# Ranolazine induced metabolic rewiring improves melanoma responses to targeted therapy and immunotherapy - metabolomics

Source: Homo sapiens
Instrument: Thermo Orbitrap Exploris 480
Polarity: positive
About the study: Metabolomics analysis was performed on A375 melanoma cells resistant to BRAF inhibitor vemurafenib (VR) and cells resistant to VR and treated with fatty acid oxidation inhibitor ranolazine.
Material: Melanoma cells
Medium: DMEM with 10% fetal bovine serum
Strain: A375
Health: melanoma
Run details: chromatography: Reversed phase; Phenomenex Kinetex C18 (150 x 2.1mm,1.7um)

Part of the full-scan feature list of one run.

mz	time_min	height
294.155	3.29	6.1e4
850.555	3.29	4.6e4
123.079	3.29	8.9e5
163.098	3.29	5.4e5
97.076	3.29	5.0e5
122.071	3.29	3.7e5
111.092	3.29	3.6e5
110.071	3.29	3.1e5
112.087	3.29	2.9e5
125.090	3.29	2.3e5
113.107	3.29	1.9e5
100.063	3.29	1.6e5
109.076	3.29	1.1e5
120.056	3.29	1.0e5
300.113	3.29	7.1e4
76.039	3.29	7.0e4
134.071	3.29	6.5e4
110.522	3.29	4.9e4
147.066	3.29	4.9e4
610.184	3.29	4.3e4
87.092	3.30	6.3e5
126.103	3.30	3.9e5
152.118	3.30	8.2e4
647.392	3.31	4.6e5
663.366	3.31	6.5e4
779.578	3.31	4.8e4
268.661	3.32	5.7e4
248.649	3.32	4.5e4
720.555	3.33	1.2e5
739.606	3.33	4.1e5
84.510	3.33	2.2e5
386.275	3.33	2.0e5
565.429	3.33	1.4e5
267.268	3.33	1.2e5
376.342	3.33	1.1e5
792.591	3.33	1.1e5
794.606	3.33	1.1e5
84.621	3.33	1.0e5
87.401	3.33	9.0e4
84.286	3.33	8.6e4
768.590	3.33	7.7e4
744.587	3.33	7.4e4
736.577	3.33	6.6e4
719.578	3.33	5.3e4
705.582	3.33	4.8e4
565.931	3.35	1.1e5
163.098	3.36	3.4e5
331.284	3.37	1.7e5
248.148	3.37	1.6e5
202.109	3.37	1.5e5
560.501	3.37	9.2e4
196.156	3.37	6.5e4
538.519	3.37	5.8e4
197.103	3.37	5.5e4
146.980	3.38	2.0e5
100.063	3.38	1.4e5
160.074	3.38	1.1e5
200.093	3.38	7.6e4
136.087	3.38	2.4e5
114.074	3.38	1.9e5
100.039	3.38	1.6e5
175.098	3.38	1.2e5
135.079	3.38	1.1e5
117.066	3.38	8.0e4
152.082	3.38	7.6e4
165.077	3.38	7.5e4
153.113	3.39	2.8e5
243.135	3.40	4.2e4
87.092	3.40	5.9e5
95.061	3.40	4.3e5
126.103	3.40	3.3e5
107.061	3.40	2.7e5
96.068	3.40	2.6e5
96.056	3.40	1.5e5
101.035	3.40	1.4e5
108.068	3.40	1.2e5
72.044	3.40	1.1e5
119.086	3.40	9.0e4
68.049	3.40	8.5e4
227.410	3.40	8.2e4
144.982	3.42	6.6e5
146.980	3.44	3.3e5
704.452	3.45	6.1e4
163.098	3.46	5.5e5
138.066	3.46	8.9e4
139.074	3.46	4.2e4
649.399	3.47	4.3e4
663.366	3.47	8.5e4
128.118	3.47	6.3e5
97.076	3.47	5.2e5
126.103	3.47	4.9e5
70.065	3.47	1.8e5
110.071	3.48	6.2e5
131.082	3.48	1.7e5
129.066	3.48	1.4e5
175.098	3.48	8.2e4
310.310	3.48	5.7e4
174.090	3.49	7.8e4
227.410	3.49	7.3e4
146.980	3.52	2.9e5
381.298	3.53	5.4e4
113.107	3.54	1.9e5
140.118	3.54	1.3e5
194.140	3.55	9.5e4
175.098	3.55	9.5e4
727.453	3.55	5.3e4
654.437	3.55	4.5e4
140.082	3.56	7.0e5
676.421	3.56	7.7e5
635.335	3.56	5.1e5
640.421	3.56	3.0e5
68.818	3.56	2.0e5
68.268	3.56	1.2e5
594.494	3.56	9.6e4
68.930	3.56	7.8e4
144.982	3.57	6.6e5
111.020	3.57	1.9e5
491.337	3.57	9.8e4
68.379	3.57	4.7e4
929.226	3.58	4.4e4
754.536	3.61	8.8e5
780.552	3.61	8.5e5
806.568	3.61	3.8e5
756.553	3.61	2.9e5
728.520	3.61	2.3e5
830.568	3.61	2.0e5
794.568	3.61	1.9e5
832.584	3.61	1.8e5
924.270	3.61	1.5e5
769.556	3.61	1.5e5
86.952	3.61	1.1e5
798.542	3.61	9.0e4
816.589	3.61	8.3e4
835.605	3.61	8.3e4
856.583	3.61	7.5e4
814.573	3.61	7.1e4
858.599	3.61	5.9e4
742.537	3.61	5.6e4
89.843	3.61	5.3e4
788.557	3.61	5.2e4
778.536	3.61	4.9e4
824.557	3.61	4.4e4
114.074	3.61	2.1e5
100.039	3.61	1.5e5
72.044	3.61	1.3e5
129.066	3.61	1.1e5
227.408	3.61	1.0e5
181.145	3.61	8.8e4
79.029	3.61	8.8e4
154.134	3.61	8.6e4
149.095	3.61	7.8e4
206.140	3.61	7.4e4
164.118	3.61	6.5e4
208.156	3.61	6.0e4
130.134	3.61	5.2e4
110.522	3.61	5.0e4
167.129	3.61	2.0e5
167.093	3.61	1.6e5
177.113	3.61	1.2e5
204.124	3.61	6.0e4
176.093	3.61	5.3e4
177.077	3.61	5.2e4
188.093	3.61	5.0e4
193.108	3.61	4.4e4
191.093	3.61	4.3e4
87.092	3.62	8.9e5
163.098	3.62	8.3e5
97.076	3.62	5.7e5
95.061	3.62	4.7e5
112.087	3.62	4.6e5
153.113	3.62	3.8e5
122.071	3.62	3.6e5
179.093	3.62	3.5e5
98.071	3.62	3.0e5
96.068	3.62	2.8e5
84.081	3.62	2.6e5
149.082	3.62	2.4e5
161.082	3.62	2.3e5
125.090	3.62	2.1e5
138.103	3.62	2.1e5
82.053	3.62	1.8e5
202.109	3.62	1.8e5
176.106	3.62	1.8e5
155.129	3.62	1.6e5
135.079	3.62	1.4e5
148.087	3.62	1.3e5
96.056	3.62	1.3e5
175.098	3.62	1.3e5
152.118	3.62	1.3e5
160.074	3.62	1.2e5
120.056	3.62	1.2e5
125.107	3.62	1.1e5
150.103	3.62	1.1e5
192.124	3.62	1.0e5
114.103	3.62	1.0e5
121.064	3.62	1.0e5
190.109	3.62	8.9e4
178.109	3.62	8.4e4
76.039	3.62	8.4e4
200.093	3.62	8.1e4
